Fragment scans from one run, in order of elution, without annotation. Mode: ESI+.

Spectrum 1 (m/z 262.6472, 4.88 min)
strong (>30%): 206.1166 215.1174 224.1224 233.1254 254.1424 261.1288
medium (5-30%): 95.0843 170.0754 184.1315 198.1378 214.1104 241.1328 242.1359 244.8412

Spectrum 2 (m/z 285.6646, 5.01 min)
strong (>30%): 215.1175 224.1249 233.1294 242.1326 251.1390 260.1463 263.1534 272.1523
medium (5-30%): 81.0687 135.1217 159.1159 187.0995 206.1145 251.0909

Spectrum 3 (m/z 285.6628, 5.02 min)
strong (>30%): 206.1121 215.1162 224.1226 233.1292 242.1351 251.1384 260.1443 263.1467 272.1543
medium (5-30%): 196.0891 197.1079 236.1296 254.1446 271.1196

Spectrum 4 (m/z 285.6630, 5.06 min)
strong (>30%): 215.1169 224.1229 233.1275 242.1331 251.1390 260.1452 263.1517 272.1535 274.1548
medium (5-30%): 197.1038 206.1107 218.1243 253.1113 254.1476

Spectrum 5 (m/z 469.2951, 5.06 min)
strong (>30%): 355.2606 401.2549 410.2562 410.7567 411.2194 419.2596 419.7560 429.2303 437.2739 446.2802 446.7850 447.2401 457.7876 465.2486

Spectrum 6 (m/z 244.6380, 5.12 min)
strong (>30%): 224.1256 233.1297 242.1353
medium (5-30%): 81.0812 95.0848 107.0907 161.1300 200.1122 205.0921 209.1219 215.1115 216.1154 225.1236 233.0860

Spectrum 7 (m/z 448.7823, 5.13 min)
strong (>30%): 355.2618 373.2626 419.2616 437.2729 437.7764 447.2387
medium (5-30%): 327.2405 353.2404 354.2611 371.2494 401.7604 417.2332 429.2381 447.2728

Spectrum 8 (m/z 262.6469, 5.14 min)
strong (>30%): 232.1228 241.1222 242.1360 250.1303 261.1305
medium (5-30%): 113.0350 185.1293 195.0803 195.9313 223.1126 233.1295 240.1128 252.1309 253.1376

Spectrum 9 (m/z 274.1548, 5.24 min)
strong (>30%): 113.9629 215.1199 224.1233 233.1257 242.1365 245.1401 262.7672 263.1505 274.1547
medium (5-30%): 153.1227 183.0941 213.1620 218.1222 233.0830

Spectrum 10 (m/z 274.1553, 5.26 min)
strong (>30%): 215.1165 224.1245 263.1484 272.1528
medium (5-30%): 101.0626 161.1303 191.1081 200.1148 214.1191 233.0998 233.1226 242.1349 260.1402 269.1060

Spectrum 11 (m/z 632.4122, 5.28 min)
strong (>30%): 632.4146
medium (5-30%): 355.2590 411.2188 429.2314 447.2393 448.2407 465.2515
weak (<5%): 133.1009 337.2542 356.2686 373.2746 605.3929 605.9063 614.4033

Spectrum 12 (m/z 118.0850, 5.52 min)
strong (>30%): 118.0844
medium (5-30%): 85.9439

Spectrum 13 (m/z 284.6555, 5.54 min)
strong (>30%): 214.1093 223.1149 232.1198 241.1279 253.1370 262.1425
medium (5-30%): 125.0901 243.1176 244.1362 250.1294 264.1454 267.0884 271.1490 273.1506

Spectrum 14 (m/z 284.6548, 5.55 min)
strong (>30%): 205.1084 214.1114 223.1167 232.1193 241.1269 250.1328 253.1335 262.1422 271.1462
medium (5-30%): 115.0392 182.1067 243.1164 257.2512 274.1455

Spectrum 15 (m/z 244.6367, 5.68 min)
strong (>30%): 233.1288 242.1335
medium (5-30%): 81.0699 107.0844 170.0754 183.0820 206.1129 215.1162 215.2312 224.1246 225.1306
weak (<5%): 157.0171 192.1122 233.8660

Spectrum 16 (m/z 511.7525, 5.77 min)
strong (>30%): 500.2458 500.7472
medium (5-30%): 175.1482 261.0243 279.0375 335.0271 481.0860 491.2453 491.7278 501.2484 501.7440
weak (<5%): 158.9948 219.0111 275.0077

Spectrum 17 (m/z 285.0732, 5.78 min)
strong (>30%): 285.0703
medium (5-30%): 95.0839 125.1288 131.0004 136.1391 168.7961 213.0560 214.0508 224.1269 232.1137 242.0566 263.1522 265.2541 270.0506

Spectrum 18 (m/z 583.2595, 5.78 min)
strong (>30%): 297.1212 583.2518
medium (5-30%): 123.0382 147.0437 189.0029 199.1187 270.1253 298.1275 310.1328 319.1008 449.2190 470.2667 499.2210 548.3335

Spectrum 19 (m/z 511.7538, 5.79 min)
strong (>30%): 500.2418 500.7455
medium (5-30%): 109.0973 261.0232 262.0535 279.0332 280.0569 335.0248 353.0468 481.0802 482.0837 491.2461 491.7437 501.2488

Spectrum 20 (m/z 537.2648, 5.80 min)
strong (>30%): 184.0712 439.3175 499.2301 500.2407 500.7494
medium (5-30%): 109.0990 123.1222 149.1340 219.0184 272.1858 279.0345 289.0689 427.2078 481.0836

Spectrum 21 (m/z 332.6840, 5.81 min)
strong (>30%): 262.1415 271.1438 280.1454 309.6768 321.1777 321.6768
medium (5-30%): 159.1168 169.1205 185.0262 247.0916 272.1456 297.2392 309.1335 310.6689

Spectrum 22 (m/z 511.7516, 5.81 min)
strong (>30%): 500.2428 500.7500
medium (5-30%): 121.0989 175.1420 259.1132 279.0366 280.0469 335.0242 381.3155 399.3278 414.3473 481.1027 491.2404 502.2408

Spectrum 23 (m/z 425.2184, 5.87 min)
strong (>30%): 425.2189
medium (5-30%): 97.0241 115.0283 149.9955 188.0289 201.0073 229.1060 237.9793 289.0797 331.2672 350.7014 359.2034 382.3300 422.3404

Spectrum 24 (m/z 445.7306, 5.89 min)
strong (>30%): 425.2166 434.2236
medium (5-30%): 81.0693 97.0260 127.0369 161.1355 188.0305 225.0040 261.0247 359.2015 368.1983 425.7255 426.2209 434.7246

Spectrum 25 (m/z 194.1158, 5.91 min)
strong (>30%): 135.0440 194.1135
medium (5-30%): 89.0562 128.9856 135.1133 136.9539 152.9426 164.9823 167.9431 170.9458 171.9912 177.0280

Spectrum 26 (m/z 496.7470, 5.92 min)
strong (>30%): 485.2371 485.7438
medium (5-30%): 123.1151 170.9969 249.0237 305.0211 395.0832 451.0726 475.1846 476.2286 476.4740 476.7435 486.2417 486.7402

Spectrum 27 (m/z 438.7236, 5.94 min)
strong (>30%): 335.0256 427.2169 427.7173
medium (5-30%): 119.0840 121.0984 161.1361 177.1623 191.1737 205.1570 207.0331 219.0144 279.0353 418.2118 421.3386

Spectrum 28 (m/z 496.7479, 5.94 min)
strong (>30%): 476.2356 485.2385 485.7386
medium (5-30%): 185.0069 188.1559 192.0236 247.1667 323.0207 448.2236 451.0758 476.2865 476.7235 478.7413 486.2438

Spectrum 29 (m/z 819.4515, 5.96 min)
strong (>30%): 819.4518
medium (5-30%): 299.0757 343.0592 361.0745
weak (<5%): 213.0822 362.0808 379.0800 416.7262 614.5992 623.2979 730.2642 757.4103 816.4512 816.9793

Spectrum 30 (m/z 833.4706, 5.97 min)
strong (>30%): 833.4671
medium (5-30%): 377.1034
weak (<5%): 120.0815 208.9491 267.1749 425.7161 462.0461 468.5232 490.6671 519.3986 523.3016 830.4097 831.3672 831.6245

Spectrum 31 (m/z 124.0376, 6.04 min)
strong (>30%): 124.0377
weak (<5%): 84.9604 109.0363 112.0276

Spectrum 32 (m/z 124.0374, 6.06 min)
strong (>30%): 124.0382
medium (5-30%): 78.0311 80.0465 113.9639
weak (<5%): 84.9584 103.0197

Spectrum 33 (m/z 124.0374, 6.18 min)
strong (>30%): 124.0388
medium (5-30%): 80.0496 90.9411

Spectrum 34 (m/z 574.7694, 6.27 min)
strong (>30%): 563.2602 563.7625
medium (5-30%): 175.1510 203.1763 261.0265 279.0393 373.2775 383.0862 425.0936 481.0825 553.9164 554.7469 559.1317 564.2581

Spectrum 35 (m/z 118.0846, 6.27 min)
strong (>30%): 118.0858
medium (5-30%): 76.9354 95.0110 98.9739 113.0236

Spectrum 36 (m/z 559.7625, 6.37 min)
strong (>30%): 548.2569 548.7527
medium (5-30%): 127.0412 131.0843 149.1278 170.9958 218.2127 249.0318 267.0363 391.0526 451.0711 498.3886 539.3036 550.2518

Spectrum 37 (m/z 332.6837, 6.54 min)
strong (>30%): 227.1520 240.1460 262.1393 263.1471 271.1428 280.1472
medium (5-30%): 218.1501 232.0973 249.1499 250.1509 253.1458 270.1340 289.1639 321.1780

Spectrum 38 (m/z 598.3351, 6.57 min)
strong (>30%): 162.0523 208.0606 355.2611
medium (5-30%): 190.0478 209.0562 356.2732 580.3259
weak (<5%): 141.0872 161.1312 163.0536 352.1922 440.5362 450.8486 595.8797

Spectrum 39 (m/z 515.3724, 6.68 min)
strong (>30%): 184.0730
medium (5-30%): 124.9965 497.3657
weak (<5%): 111.0806 124.0391 141.0720 163.1478 258.1085 419.3317 515.3718

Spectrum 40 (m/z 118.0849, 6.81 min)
strong (>30%): 118.0846
medium (5-30%): 101.0568

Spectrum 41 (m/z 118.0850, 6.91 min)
strong (>30%): 118.0846
medium (5-30%): 117.0658 117.9579
weak (<5%): 116.9742

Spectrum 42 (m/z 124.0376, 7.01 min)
strong (>30%): 124.0371
weak (<5%): 112.0254

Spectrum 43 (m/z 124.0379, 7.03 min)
strong (>30%): 124.0364
medium (5-30%): 78.0344 80.0489

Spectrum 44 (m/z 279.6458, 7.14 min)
strong (>30%): 162.9403 184.0743 240.0952
medium (5-30%): 86.0983 104.1080 124.9991 136.9292 167.0369 180.9549 198.9631 231.9377 234.9823 241.0970 258.1391

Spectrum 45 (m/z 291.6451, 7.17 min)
strong (>30%): 162.9465 180.9554 184.0728 240.0964
medium (5-30%): 95.0846 104.1099 118.9209 140.0358 140.8934 180.0665 228.9799 279.1322 280.7969 289.9697

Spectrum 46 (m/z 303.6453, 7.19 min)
strong (>30%): 240.0999 284.2924 285.2953
medium (5-30%): 118.9203 124.9979 136.9332 166.0714 172.0649 180.9534 184.0723 194.9469 254.2818 266.2754 301.7150

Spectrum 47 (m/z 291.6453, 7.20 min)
strong (>30%): 104.1075 124.9988 132.0570 154.9371 230.9196 232.9518 233.0834 240.0960 241.9041 261.1408 269.1314 270.1178 273.0963 282.9084

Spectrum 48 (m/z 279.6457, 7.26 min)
strong (>30%): 104.1068 124.9979 180.9580 184.0713
medium (5-30%): 86.0938 135.0176 136.9286 158.0351 159.1383 163.0139 190.9592 198.9633 210.9671 250.1045

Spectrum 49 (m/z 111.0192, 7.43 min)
strong (>30%): 97.0088 106.0138
medium (5-30%): 78.9999 87.0042 88.0039 88.0843 88.9978 96.0101 98.0037 98.9977 99.0116 100.0128 105.0142 109.0204

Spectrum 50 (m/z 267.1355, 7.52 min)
strong (>30%): 112.9906 136.9298 140.0478 154.9384 184.0725 210.9673 229.0090 246.9889
medium (5-30%): 149.0117 202.8881 211.0765 216.9747 243.9180 265.2559

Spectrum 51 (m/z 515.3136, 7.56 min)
strong (>30%): 104.1078 459.2468 515.3124
medium (5-30%): 146.9794 184.0706 313.2733 334.9586 339.2878 460.2467 478.3280 485.2082 485.7816 486.2686
weak (<5%): 86.0946

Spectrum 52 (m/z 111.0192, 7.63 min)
strong (>30%): 77.9965 79.0009 87.0044 88.0049 89.0007 96.0093 97.0090 99.0137 106.0143 109.0177
medium (5-30%): 79.0207 82.9961 93.0177 100.0127

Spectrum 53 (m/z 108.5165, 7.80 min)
strong (>30%): 86.0090 87.0053 95.0238 97.0071
medium (5-30%): 81.9974 96.0082

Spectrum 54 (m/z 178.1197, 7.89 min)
strong (>30%): 178.1190
medium (5-30%): 91.0547 119.0452 124.9587 131.0000 131.0873 135.9206 138.0596 146.9464 149.0095 152.0731 171.9467 171.9791 175.0964

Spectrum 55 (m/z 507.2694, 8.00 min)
strong (>30%): 184.0704 507.2684
medium (5-30%): 104.1065 125.0005 176.9897 195.0032 313.2723
weak (<5%): 166.0641 185.0788 269.0331 365.3077 415.2206 488.3152 492.3446

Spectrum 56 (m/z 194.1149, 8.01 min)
strong (>30%): 135.0420 194.1166
medium (5-30%): 120.0819 125.9631 128.9870 130.9933 132.9976 136.0484 149.9910 155.9597 166.9794 169.9450 172.9768

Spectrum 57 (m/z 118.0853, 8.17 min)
strong (>30%): 118.0849
weak (<5%): 76.9320

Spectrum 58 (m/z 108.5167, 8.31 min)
strong (>30%): 82.0654 87.0205 95.0107 97.0276 98.0111 104.0372

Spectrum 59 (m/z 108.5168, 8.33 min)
strong (>30%): 77.9984 87.0039 96.0088 97.0273 98.0129 99.0112
medium (5-30%): 89.0087

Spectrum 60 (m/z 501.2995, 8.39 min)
strong (>30%): 327.2907 461.2616 501.3051
medium (5-30%): 145.9948 195.0026 210.9634 341.3058 443.2508 462.2595 471.2909 477.2229 478.2486 485.3232 498.8164

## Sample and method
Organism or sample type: Mus musculus
Mass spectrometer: maXis
Preparation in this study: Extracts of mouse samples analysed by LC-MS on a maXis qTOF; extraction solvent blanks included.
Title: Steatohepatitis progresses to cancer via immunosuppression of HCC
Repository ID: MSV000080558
